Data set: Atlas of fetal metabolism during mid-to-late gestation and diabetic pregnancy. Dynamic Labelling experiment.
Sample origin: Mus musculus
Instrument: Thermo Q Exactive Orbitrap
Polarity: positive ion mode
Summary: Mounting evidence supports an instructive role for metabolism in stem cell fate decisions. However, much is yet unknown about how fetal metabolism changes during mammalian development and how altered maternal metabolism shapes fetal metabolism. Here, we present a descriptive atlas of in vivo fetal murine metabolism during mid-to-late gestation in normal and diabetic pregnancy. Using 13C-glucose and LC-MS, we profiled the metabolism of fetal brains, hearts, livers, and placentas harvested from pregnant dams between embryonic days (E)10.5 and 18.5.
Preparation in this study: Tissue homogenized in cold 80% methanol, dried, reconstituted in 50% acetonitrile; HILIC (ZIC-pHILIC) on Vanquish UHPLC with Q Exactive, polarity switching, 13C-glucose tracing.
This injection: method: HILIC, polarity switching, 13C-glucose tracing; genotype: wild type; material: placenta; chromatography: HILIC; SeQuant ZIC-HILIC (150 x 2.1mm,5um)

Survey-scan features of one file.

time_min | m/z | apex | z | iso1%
0.30 | 112.076 | 8.1e3 | - | -
0.30 | 415.013 | 2.6e3 | - | -
0.35 | 149.096 | 3.4e3 | - | -
0.35 | 318.154 | 3.0e3 | - | -
0.35 | 467.145 | 2.7e3 | - | -
0.41 | 421.172 | 3.7e3 | - | -
0.41 | 258.153 | 3.1e3 | - | -
0.41 | 130.032 | 3.0e3 | - | -
0.46 | 408.872 | 3.1e3 | - | -
0.46 | 277.179 | 2.7e3 | - | -
0.52 | 183.138 | 3.0e3 | - | -
0.57 | 112.125 | 5.9e3 | - | -
0.57 | 87.056 | 3.6e3 | - | -
0.57 | 207.174 | 2.2e3 | - | -
0.63 | 112.100 | 5.4e3 | - | -
0.63 | 234.089 | 3.3e3 | - | -
0.63 | 388.210 | 2.8e3 | - | -
0.68 | 113.111 | 3.3e3 | - | -
0.68 | 101.108 | 3.1e3 | - | -
0.68 | 251.200 | 2.8e3 | - | -
0.68 | 97.040 | 2.3e3 | - | -
0.68 | 184.097 | 2.2e3 | - | -
0.74 | 90.092 | 5.0e4 | - | -
0.74 | 176.107 | 2.5e3 | - | -
0.80 | 187.225 | 2.2e3 | - | -
0.85 | 503.122 | 3.8e3 | - | -
0.85 | 270.133 | 2.8e3 | - | -
0.85 | 155.081 | 2.6e3 | - | -
0.85 | 188.128 | 2.5e3 | - | -
0.90 | 112.129 | 3.2e3 | - | -
0.90 | 316.187 | 2.9e3 | - | -
0.96 | 112.076 | 8.4e3 | - | -
0.96 | 112.207 | 2.6e3 | - | -
0.96 | 202.107 | 2.4e3 | - | -
0.96 | 463.145 | 2.0e3 | - | -
1.01 | 292.035 | 1.6e4 | - | -
1.01 | 128.082 | 3.0e3 | - | -
1.01 | 194.129 | 2.9e3 | - | -
1.01 | 134.071 | 2.9e3 | - | -
1.01 | 364.865 | 2.6e3 | - | -
1.01 | 176.092 | 2.6e3 | - | -
1.07 | 143.154 | 1.1e4 | - | -
1.07 | 380.868 | 3.4e3 | - | -
1.07 | 413.012 | 2.7e3 | - | -
1.07 | 166.122 | 2.4e3 | - | -
1.13 | 198.185 | 3.5e3 | - | -
1.13 | 137.071 | 2.9e3 | - | -
1.13 | 153.066 | 2.6e3 | - | -
1.13 | 151.075 | 2.3e3 | - | -
1.18 | 140.959 | 4.7e3 | - | -
1.18 | 181.086 | 2.9e3 | - | -
1.18 | 258.153 | 2.6e3 | - | -
1.23 | 112.108 | 4.2e4 | - | -
1.23 | 242.222 | 3.1e3 | - | -
1.23 | 295.165 | 2.8e3 | - | -
1.23 | 169.072 | 2.6e3 | - | -
1.23 | 680.477 | 2.1e3 | - | -
1.29 | 132.102 | 3.8e3 | - | -
1.29 | 171.101 | 3.6e3 | - | -
1.29 | 309.180 | 3.3e3 | - | -
1.29 | 198.148 | 2.1e3 | - | -
1.35 | 80.948 | 4.4e3 | - | -
1.35 | 212.115 | 3.6e3 | - | -
1.35 | 318.154 | 3.1e3 | - | -
1.35 | 101.071 | 2.7e3 | - | -
1.35 | 179.106 | 2.5e3 | - | -
1.40 | 212.108 | 1.1e4 | - | -
1.40 | 294.032 | 6.3e3 | - | -
1.40 | 112.125 | 5.5e3 | - | -
1.40 | 446.166 | 3.1e3 | - | -
1.40 | 163.039 | 3.1e3 | - | -
1.40 | 482.403 | 2.8e3 | - | -
1.40 | 200.128 | 2.7e3 | - | -
1.40 | 112.096 | 2.2e3 | - | -
1.45 | 112.076 | 8.9e3 | - | -
1.51 | 335.157 | 4.4e3 | - | -
1.51 | 112.130 | 3.2e3 | - | -
1.62 | 112.109 | 4.7e4 | - | -
1.72 | 299.257 | 6.5e4 | - | -
1.72 | 485.289 | 6.3e4 | - | -
1.72 | 419.314 | 3.2e4 | - | -
1.72 | 86.060 | 2.7e4 | - | -
1.77 | 196.169 | 1.1e5 | - | -
1.77 | 167.143 | 9.4e4 | - | -
1.77 | 756.552 | 9.2e4 | - | -
1.77 | 780.551 | 8.5e4 | 1 | 53
1.77 | 182.154 | 8.4e4 | - | -
1.77 | 153.127 | 8.0e4 | - | -
1.77 | 137.132 | 7.3e4 | - | -
1.77 | 804.550 | 7.1e4 | - | -
1.77 | 181.158 | 6.8e4 | - | -
1.77 | 133.101 | 6.5e4 | - | -
1.77 | 832.582 | 6.3e4 | - | -
1.77 | 83.061 | 4.8e4 | - | -
1.77 | 154.122 | 4.7e4 | - | -
1.77 | 207.174 | 4.6e4 | - | -
1.77 | 83.085 | 4.2e4 | - | -
1.77 | 388.195 | 4.0e4 | - | -
1.77 | 257.149 | 3.6e4 | - | -
1.77 | 186.221 | 3.4e4 | - | -
1.77 | 219.174 | 2.8e4 | - | -
1.77 | 117.070 | 2.1e4 | - | -
1.82 | 121.065 | 9.7e4 | - | -
1.82 | 193.158 | 8.0e4 | - | -
1.82 | 279.231 | 7.7e4 | - | -
1.82 | 272.186 | 7.1e4 | - | -
1.82 | 834.598 | 7.1e4 | 1 | 51
1.82 | 97.065 | 6.7e4 | - | -
1.82 | 161.132 | 6.4e4 | - | -
1.82 | 168.138 | 6.3e4 | - | -
1.82 | 175.148 | 6.1e4 | - | -
1.82 | 313.143 | 5.8e4 | - | -
1.82 | 725.555 | 5.6e4 | - | -
1.82 | 316.211 | 5.4e4 | - | -
1.82 | 281.247 | 5.3e4 | - | -
1.82 | 766.572 | 5.0e4 | - | -
1.82 | 147.117 | 4.9e4 | - | -
1.82 | 706.536 | 4.3e4 | - | -
1.82 | 239.164 | 3.7e4 | - | -
1.82 | 211.169 | 3.1e4 | - | -
1.82 | 150.026 | 3.0e4 | - | -
1.82 | 341.305 | 3.0e4 | - | -
1.82 | 140.107 | 2.1e4 | - | -
1.88 | 383.217 | 9.9e4 | - | -
1.88 | 328.247 | 9.3e4 | - | -
1.88 | 111.081 | 8.1e4 | - | -
1.88 | 308.221 | 8.0e4 | - | -
1.88 | 330.263 | 7.9e4 | - | -
1.88 | 149.060 | 6.7e4 | - | -
1.88 | 158.154 | 6.1e4 | - | -
1.88 | 237.148 | 5.8e4 | - | -
1.88 | 277.216 | 5.6e4 | - | -
1.88 | 242.175 | 5.4e4 | - | -
1.88 | 205.086 | 4.9e4 | - | -
1.88 | 400.243 | 4.6e4 | - | -
1.88 | 171.101 | 4.4e4 | - | -
1.88 | 165.127 | 4.3e4 | - | -
1.88 | 199.180 | 4.2e4 | - | -
1.88 | 223.169 | 4.1e4 | - | -
1.88 | 183.138 | 3.6e4 | - | -
1.88 | 101.060 | 3.5e4 | - | -
1.88 | 157.086 | 3.3e4 | - | -
1.88 | 181.122 | 3.3e4 | - | -
1.88 | 225.111 | 3.0e4 | - | -
1.88 | 279.159 | 2.9e4 | - | -
1.88 | 161.096 | 2.1e4 | - | -
1.88 | 114.128 | 1.9e4 | - | -
1.93 | 169.122 | 7.9e4 | - | -
1.93 | 137.096 | 7.6e4 | - | -
1.93 | 151.111 | 6.2e4 | - | -
1.93 | 141.091 | 6.0e4 | - | -
1.93 | 109.065 | 5.8e4 | - | -
1.93 | 119.086 | 5.7e4 | - | -
1.93 | 208.169 | 5.3e4 | - | -
1.93 | 211.133 | 5.1e4 | - | -
1.93 | 115.075 | 5.0e4 | - | -
1.93 | 193.122 | 5.0e4 | - | -
1.93 | 104.107 | 4.7e4 | - | -
1.93 | 177.127 | 4.7e4 | - | -
1.93 | 112.117 | 4.4e4 | - | -
1.93 | 139.075 | 4.0e4 | - | -
1.93 | 209.153 | 3.3e4 | - | -
1.93 | 199.169 | 3.0e4 | - | -
1.93 | 253.143 | 3.0e4 | - | -
1.93 | 113.060 | 2.8e4 | - | -
1.93 | 127.112 | 2.7e4 | - | -
1.98 | 135.101 | 1.0e5 | - | -
1.98 | 183.101 | 6.5e4 | - | -
1.98 | 227.127 | 6.4e4 | - | -
1.98 | 122.096 | 6.0e4 | - | -
1.98 | 209.117 | 5.8e4 | - | -
1.98 | 179.106 | 3.7e4 | - | -
1.98 | 85.028 | 3.4e4 | - | -
1.98 | 197.117 | 3.3e4 | - | -
1.98 | 182.117 | 2.7e4 | - | -
2.04 | 166.086 | 9.8e4 | - | -
2.04 | 116.071 | 9.7e4 | - | -
2.04 | 174.112 | 8.6e4 | - | -
2.04 | 244.154 | 8.4e4 | - | -
2.04 | 172.097 | 7.9e4 | - | -
2.04 | 267.133 | 7.3e4 | - | -
2.04 | 104.053 | 6.7e4 | - | -
2.04 | 173.081 | 6.6e4 | - | -
2.04 | 155.070 | 6.0e4 | - | -
2.04 | 132.102 | 5.6e4 | - | -
2.04 | 152.070 | 5.3e4 | - | -
2.04 | 214.143 | 4.9e4 | - | -
2.04 | 185.117 | 4.9e4 | - | -
2.04 | 204.123 | 4.9e4 | - | -
2.04 | 143.106 | 4.6e4 | - | -
2.04 | 187.096 | 4.5e4 | - | -
2.04 | 165.091 | 4.4e4 | - | -
2.04 | 228.123 | 4.4e4 | - | -
2.04 | 111.117 | 4.0e4 | - | -
2.04 | 199.096 | 3.9e4 | - | -
2.04 | 151.075 | 3.8e4 | - | -
2.04 | 144.102 | 3.6e4 | - | -
2.04 | 111.044 | 3.5e4 | - | -
2.04 | 200.128 | 3.4e4 | - | -
2.04 | 198.112 | 3.3e4 | - | -
